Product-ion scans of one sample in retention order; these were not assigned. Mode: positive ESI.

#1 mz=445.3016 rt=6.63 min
peak_mz, Intensity
445.301, 100
443.285, 10
105.031, 5
163.069, 4
437.177, 3
123.078, 2
149.056, 2
419.167, 2
135.112, 2
233.065, 2
149.129, 2
175.108, 1
121.100, 1
151.108, 1
139.075, 1
131.083, 1
105.065, 1
135.077, 1
155.107, 1
106.034, 1
401.161, 1
443.224, 1

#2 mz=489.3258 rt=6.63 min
peak_mz, Intensity
489.325, 100
487.312, 15
419.164, 8
227.122, 7
105.031, 6
437.173, 5
109.099, 5
125.093, 4
99.078, 3
469.304, 3
163.071, 3
189.109, 3
486.264, 2
95.083, 2
97.099, 2
420.167, 2
93.068, 2
245.134, 2
453.322, 2
107.084, 2
145.096, 2
401.159, 2

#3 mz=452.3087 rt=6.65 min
peak_mz, Intensity
155.066, 100
163.128, 42
145.119, 28
157.082, 27
89.057, 23
317.188, 21
217.100, 18
173.076, 15
111.041, 15
255.152, 12
107.067, 11
101.093, 10
449.239, 9
261.128, 8
156.068, 8
164.131, 5
450.244, 5
313.154, 3
199.089, 3
218.104, 3
318.194, 3
201.108, 3

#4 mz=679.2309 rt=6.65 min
peak_mz, Intensity
337.095, 100
365.126, 72
338.099, 20
366.128, 15
676.382, 10
676.884, 10
677.389, 6
339.098, 3
335.209, 2

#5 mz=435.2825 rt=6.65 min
peak_mz, Intensity
155.066, 100
163.129, 22
157.081, 20
89.057, 17
173.076, 14
111.040, 14
145.119, 14
156.070, 10
317.185, 10
107.068, 9
217.102, 8
101.093, 8
261.124, 4
149.055, 3
255.150, 3
105.031, 3
113.057, 3
127.072, 3
433.242, 3
83.046, 3
139.073, 3
266.281, 2

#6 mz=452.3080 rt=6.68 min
peak_mz, Intensity
155.066, 100
163.128, 39
145.118, 27
157.082, 25
173.075, 20
317.187, 20
89.057, 18
217.100, 16
111.041, 15
255.153, 12
156.069, 9
101.094, 9
449.237, 8
107.068, 8
261.125, 7
295.064, 7
164.131, 5
318.194, 5
105.032, 5
113.056, 4
149.056, 4
273.162, 4

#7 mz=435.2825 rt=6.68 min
peak_mz, Intensity
155.066, 100
163.128, 28
157.082, 22
89.057, 22
173.077, 18
111.041, 15
145.119, 13
107.068, 9
217.098, 8
127.072, 7
317.187, 7
156.069, 6
261.128, 6
101.095, 5
105.030, 5
163.072, 5
149.056, 4
433.245, 4
255.153, 4
164.133, 3
83.083, 3
81.069, 3

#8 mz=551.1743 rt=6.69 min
peak_mz, Intensity
149.056, 100
105.031, 10
150.059, 10
193.081, 8

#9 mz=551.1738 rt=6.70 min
peak_mz, Intensity
149.055, 100
105.030, 11
150.058, 10
193.080, 8
163.070, 3
548.369, 2

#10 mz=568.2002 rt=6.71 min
peak_mz, Intensity
149.056, 100
150.058, 10
105.030, 10
193.081, 9
227.169, 7
340.250, 4
163.071, 4
233.069, 3
565.284, 3
199.176, 2

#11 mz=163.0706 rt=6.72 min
peak_mz, Intensity
105.032, 100
95.046, 32
77.037, 21
106.035, 9
96.050, 2

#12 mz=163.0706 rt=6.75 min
peak_mz, Intensity
105.032, 100
95.046, 31
77.037, 25
106.035, 9
96.050, 2

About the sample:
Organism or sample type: Homo sapiens
MS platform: maXis
Preparation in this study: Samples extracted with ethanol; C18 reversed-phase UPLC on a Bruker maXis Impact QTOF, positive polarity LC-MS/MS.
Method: C18 RP-UPLC maXis Impact positive mode
Clinical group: healthy late preterm infant
Material: oral cavity swab
Accession: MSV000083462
